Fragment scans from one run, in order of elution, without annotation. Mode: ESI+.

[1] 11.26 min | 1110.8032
{"peak_list": [[158.9662, 172], [200.9514, 98], [226.9518, 1000], [294.9414, 130], [362.9250, 673], [430.9114, 879], [498.8994, 374], [566.8964, 340], [702.8647, 168], [770.8625, 109]]}

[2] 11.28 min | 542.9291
{"peak_list": [[134.0225, 74], [135.0036, 1000], [158.9687, 121], [200.9544, 306], [202.9913, 98], [269.9968, 60], [270.9587, 105], [270.9806, 200], [311.2964, 53], [540.5350, 198]]}

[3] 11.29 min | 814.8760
{"peak_list": [[135.0018, 179], [158.9658, 241], [176.0672, 113], [200.9505, 312], [226.9514, 537], [269.9865, 91], [270.9773, 1000], [311.0077, 94], [336.9258, 97], [406.9493, 138]]}

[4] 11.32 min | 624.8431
{"peak_list": [[158.9619, 111], [200.9492, 68], [216.9207, 185], [226.9510, 546], [270.9753, 73], [294.9436, 71], [421.2368, 87], [621.8754, 58], [622.0279, 1000], [623.0317, 199]]}

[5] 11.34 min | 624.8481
{"peak_list": [[158.9641, 391], [216.9185, 152], [218.9172, 74], [226.9520, 316], [421.2093, 89], [421.2412, 94], [477.9783, 149], [540.0142, 79], [622.0272, 1000], [623.0220, 199]]}

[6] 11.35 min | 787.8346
{"peak_list": [[158.9653, 276], [175.0303, 99], [200.9434, 83], [226.9106, 115], [226.9529, 1000], [243.9379, 218], [312.0355, 164], [362.9162, 133], [430.9104, 82], [516.9441, 82]]}

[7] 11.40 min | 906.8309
{"peak_list": [[158.9631, 98], [226.9511, 1000], [294.9319, 117], [362.9216, 429], [430.9129, 244], [498.9044, 95], [566.8835, 43]]}

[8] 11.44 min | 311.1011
{"peak_list": [[107.9663, 46], [257.0750, 58], [259.0570, 72], [264.0439, 83], [279.0743, 1000], [280.0384, 49], [280.0808, 170]]}

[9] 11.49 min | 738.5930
{"peak_list": [[135.0058, 104], [158.9742, 150], [226.9016, 65], [226.9509, 601], [270.9805, 85], [294.9405, 94], [670.6088, 1000], [671.6207, 377], [672.6165, 114], [675.6198, 88]]}

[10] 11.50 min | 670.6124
{"peak_list": [[134.9992, 68], [158.9661, 96], [162.0450, 60], [176.0659, 38], [226.9531, 218], [270.9867, 51], [311.2899, 51], [312.3037, 83], [362.9282, 56], [670.6133, 1000]]}

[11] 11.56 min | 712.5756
{"peak_list": [[135.0045, 84], [200.9570, 130], [226.9498, 295], [260.8895, 81], [312.0309, 78], [644.5294, 318], [644.5915, 1000], [645.5897, 617], [646.5687, 149], [646.6117, 219]]}

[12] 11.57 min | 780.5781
{"peak_list": [[134.9997, 71], [158.9673, 108], [200.9496, 108], [226.9460, 272], [247.0147, 55], [358.9561, 59], [421.2525, 56], [644.5972, 1000], [645.5244, 62], [645.6070, 281]]}

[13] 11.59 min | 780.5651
{"peak_list": [[149.0383, 76], [158.9678, 173], [226.9515, 284], [362.9308, 66], [430.8985, 68], [644.5114, 137], [644.5937, 1000], [645.5956, 425], [646.6104, 118], [646.6478, 61]]}

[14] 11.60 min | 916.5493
{"peak_list": [[158.9623, 240], [159.9696, 45], [226.9506, 1000], [270.9809, 59], [294.9357, 95], [406.9532, 49], [421.2283, 45], [430.9050, 56], [644.5931, 137], [645.5917, 104]]}

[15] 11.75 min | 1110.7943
{"peak_list": [[226.9510, 1000], [362.9272, 657], [430.9059, 619], [498.9043, 398], [566.8337, 169], [566.8853, 254], [634.8316, 136], [634.8696, 216], [702.8701, 185], [770.8386, 105]]}

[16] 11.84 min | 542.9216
{"peak_list": [[134.0185, 165], [135.0020, 1000], [136.0051, 81], [200.9530, 239], [204.0508, 73], [226.9483, 70], [270.9745, 149], [406.3247, 67], [540.5030, 58], [540.5333, 127]]}

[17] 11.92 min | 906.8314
{"peak_list": [[158.9590, 58], [226.9514, 1000], [294.9380, 97], [362.9250, 274], [430.9129, 261], [498.9041, 70]]}

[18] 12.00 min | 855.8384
{"peak_list": [[158.9657, 181], [176.0653, 99], [226.9529, 1000], [227.9583, 70], [294.9272, 89], [312.9762, 70], [362.9239, 140], [379.9161, 82], [430.9163, 108], [447.8935, 126]]}

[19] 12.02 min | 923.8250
{"peak_list": [[158.9681, 229], [226.9506, 1000], [243.9363, 134], [294.9388, 184], [312.0483, 166], [313.0355, 147], [362.9286, 275], [379.9230, 146], [430.9005, 168], [447.8890, 149]]}

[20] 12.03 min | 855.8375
{"peak_list": [[158.9611, 218], [176.0646, 172], [200.9556, 126], [226.9183, 158], [226.9502, 1000], [243.9406, 202], [311.9318, 113], [312.0313, 117], [362.9259, 251], [379.9117, 119]]}

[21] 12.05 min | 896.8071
{"peak_list": [[158.9636, 279], [200.9558, 136], [216.9254, 201], [226.9537, 1000], [270.9783, 183], [294.9326, 160], [352.8936, 233], [362.9244, 239], [420.8759, 170], [430.9160, 218]]}

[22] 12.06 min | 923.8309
{"peak_list": [[216.9238, 134], [226.9514, 1000], [243.9451, 185], [270.9802, 103], [294.9338, 91], [312.0449, 101], [362.9272, 199], [430.9136, 175], [447.9047, 122], [515.8821, 90]]}

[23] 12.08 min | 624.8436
{"peak_list": [[158.9610, 214], [216.9238, 341], [226.9500, 398], [421.2321, 106], [475.9908, 91], [477.9998, 86], [540.0144, 230], [621.9496, 115], [622.0295, 1000], [623.0358, 214]]}

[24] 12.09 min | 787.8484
{"peak_list": [[107.9675, 112], [158.9648, 243], [184.0791, 150], [200.9529, 126], [226.9511, 1000], [243.9415, 223], [244.9827, 224], [312.0353, 116], [314.9925, 89], [362.9286, 133]]}

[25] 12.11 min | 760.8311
{"peak_list": [[158.9653, 171], [184.0733, 173], [200.9565, 148], [216.9249, 485], [218.9255, 110], [226.9182, 115], [226.9535, 1000], [294.9339, 159], [352.9025, 163], [362.9323, 111]]}

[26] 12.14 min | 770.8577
{"peak_list": [[158.9676, 150], [200.9526, 49], [216.9224, 43], [226.9525, 1000], [227.9558, 49], [294.9326, 109], [362.9314, 187], [430.9112, 75]]}

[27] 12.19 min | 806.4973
{"peak_list": [[200.9559, 179], [226.9074, 61], [226.9520, 473], [331.8974, 72], [362.9208, 110], [430.9084, 59], [526.1883, 136], [526.2545, 920], [527.2606, 318], [806.4932, 1000]]}

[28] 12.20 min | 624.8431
{"peak_list": [[158.9651, 128], [200.9523, 151], [216.9207, 172], [226.9512, 360], [336.9311, 60], [540.0113, 122], [558.0240, 71], [560.2527, 86], [622.0262, 1000], [623.0256, 214]]}

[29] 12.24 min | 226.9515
{"peak_list": [[121.9687, 48], [146.1282, 66], [162.9936, 1000], [163.9594, 59], [164.0036, 59], [164.9934, 504], [172.9874, 110], [174.9850, 74], [208.1029, 51]]}

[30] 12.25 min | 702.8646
{"peak_list": [[158.9639, 203], [184.0729, 177], [226.9517, 1000], [362.9266, 97]]}

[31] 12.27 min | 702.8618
{"peak_list": [[158.9641, 259], [184.0715, 268], [226.9510, 1000], [294.9441, 45], [362.9246, 136], [430.9127, 43]]}

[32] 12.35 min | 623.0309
{"peak_list": [[331.9555, 179], [393.9720, 258], [415.9717, 216], [455.9861, 293], [475.9843, 264], [477.9901, 475], [540.0096, 1000], [541.0089, 156], [558.0175, 174], [623.0273, 931]]}

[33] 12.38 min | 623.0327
{"peak_list": [[269.9334, 117], [393.9682, 283], [415.9712, 141], [455.9842, 204], [475.9929, 239], [477.9881, 406], [540.0053, 933], [541.0020, 113], [558.0157, 312], [623.0302, 1000]]}

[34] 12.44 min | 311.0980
{"peak_list": [[156.8918, 62], [210.0502, 56], [239.0619, 56], [259.0642, 85], [264.0466, 150], [264.0735, 52], [265.0483, 54], [277.0749, 46], [279.0683, 1000], [280.0778, 188]]}

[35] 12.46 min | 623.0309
{"peak_list": [[393.9660, 213], [413.9743, 122], [415.9739, 154], [455.9824, 221], [475.9939, 219], [477.9878, 347], [540.0065, 998], [541.0111, 121], [558.0192, 309], [623.0314, 1000]]}

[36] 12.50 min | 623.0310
{"peak_list": [[331.9580, 131], [393.9709, 263], [413.9810, 148], [415.9730, 153], [455.9838, 208], [475.9959, 256], [477.9933, 353], [540.0062, 1000], [558.0175, 387], [623.0339, 912]]}

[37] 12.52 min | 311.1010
{"peak_list": [[159.0446, 48], [192.9081, 45], [210.9198, 109], [238.9227, 45], [259.0667, 66], [264.0514, 94], [266.9052, 69], [279.0735, 1000], [280.0790, 201], [311.1000, 295]]}

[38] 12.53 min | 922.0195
{"peak_list": [[257.9098, 41], [266.9261, 45], [288.9348, 36], [301.1480, 71], [622.0168, 49], [705.3201, 38], [713.9279, 57], [790.0183, 39], [922.0155, 1000]]}

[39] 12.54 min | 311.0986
{"peak_list": [[192.9036, 61], [210.9186, 100], [228.9293, 41], [264.0459, 95], [266.9144, 84], [279.0719, 1000], [280.0738, 143], [311.1004, 229]]}

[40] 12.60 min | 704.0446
{"peak_list": [[184.0435, 66], [184.0728, 324], [471.7851, 49], [486.7764, 63], [556.0997, 51], [602.8572, 49], [622.0128, 79], [632.2900, 53], [644.0135, 1000], [645.0254, 154]]}

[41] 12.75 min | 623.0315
{"peak_list": [[331.9530, 140], [393.9710, 246], [413.9769, 165], [415.9720, 136], [455.9872, 211], [475.9971, 235], [477.9909, 381], [540.0072, 1000], [558.0163, 310], [623.0311, 825]]}

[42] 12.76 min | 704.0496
{"peak_list": [[328.9417, 47], [441.2198, 49], [552.7874, 64], [603.9214, 47], [622.0238, 122], [643.8940, 75], [644.0164, 1000], [644.9727, 105], [645.0168, 139]]}

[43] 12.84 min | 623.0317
{"peak_list": [[331.9517, 120], [393.9691, 240], [413.9781, 145], [415.9740, 164], [455.9892, 212], [475.9939, 257], [477.9892, 419], [540.0047, 1000], [558.0180, 383], [623.0320, 965]]}

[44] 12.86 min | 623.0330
{"peak_list": [[331.9535, 145], [393.9692, 246], [413.9760, 148], [415.9724, 140], [455.9877, 216], [475.9944, 253], [477.9881, 467], [540.0063, 1000], [558.0161, 344], [623.0329, 957]]}

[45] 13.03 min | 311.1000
{"peak_list": [[210.0732, 48], [257.0713, 55], [259.0648, 51], [264.0536, 153], [265.0460, 53], [279.0741, 1000], [280.0769, 159], [311.0995, 212]]}

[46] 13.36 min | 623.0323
{"peak_list": [[331.9552, 135], [393.9700, 240], [413.9765, 138], [415.9738, 138], [455.9880, 239], [475.9929, 233], [477.9905, 428], [540.0067, 1000], [558.0179, 297], [623.0320, 852]]}

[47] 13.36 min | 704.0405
{"peak_list": [[212.9664, 55], [293.0223, 56], [505.1638, 59], [582.0343, 59], [601.9984, 80], [602.0321, 102], [644.0173, 1000], [644.9432, 63], [644.9929, 180], [645.0605, 60]]}

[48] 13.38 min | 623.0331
{"peak_list": [[331.9524, 143], [393.9686, 216], [413.9764, 139], [415.9722, 154], [455.9877, 218], [475.9940, 243], [477.9871, 388], [540.0056, 1000], [558.0174, 373], [623.0314, 876]]}

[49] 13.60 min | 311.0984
{"peak_list": [[109.0431, 52], [149.0047, 49], [210.0824, 59], [239.0394, 57], [259.0224, 44], [259.0670, 161], [264.0482, 153], [279.0715, 1000], [280.0763, 242], [311.0970, 306]]}

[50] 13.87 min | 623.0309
{"peak_list": [[393.9700, 233], [413.9760, 171], [415.9731, 167], [455.9854, 215], [475.9940, 246], [477.9886, 378], [540.0054, 1000], [541.0097, 125], [558.0168, 358], [623.0322, 934]]}

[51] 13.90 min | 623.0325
{"peak_list": [[331.9550, 133], [393.9711, 243], [413.9793, 144], [415.9708, 147], [455.9874, 258], [475.9944, 231], [477.9892, 402], [540.0061, 1000], [558.0125, 312], [623.0309, 913]]}

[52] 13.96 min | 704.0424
{"peak_list": [[601.9930, 94], [622.0407, 55], [643.8810, 67], [643.9196, 73], [644.0155, 1000], [644.8901, 61], [645.0098, 190]]}

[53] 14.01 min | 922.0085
{"peak_list": [[359.9431, 9], [369.0075, 9], [539.9711, 9], [677.9852, 21], [789.9465, 12], [789.9955, 17], [790.9748, 10], [922.0052, 1000]]}

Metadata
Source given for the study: animalia
Mass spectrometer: maXis
Preparation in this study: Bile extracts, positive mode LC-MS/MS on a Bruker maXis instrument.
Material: bile
Method: positive mode LC-MS/MS, maXis
Study: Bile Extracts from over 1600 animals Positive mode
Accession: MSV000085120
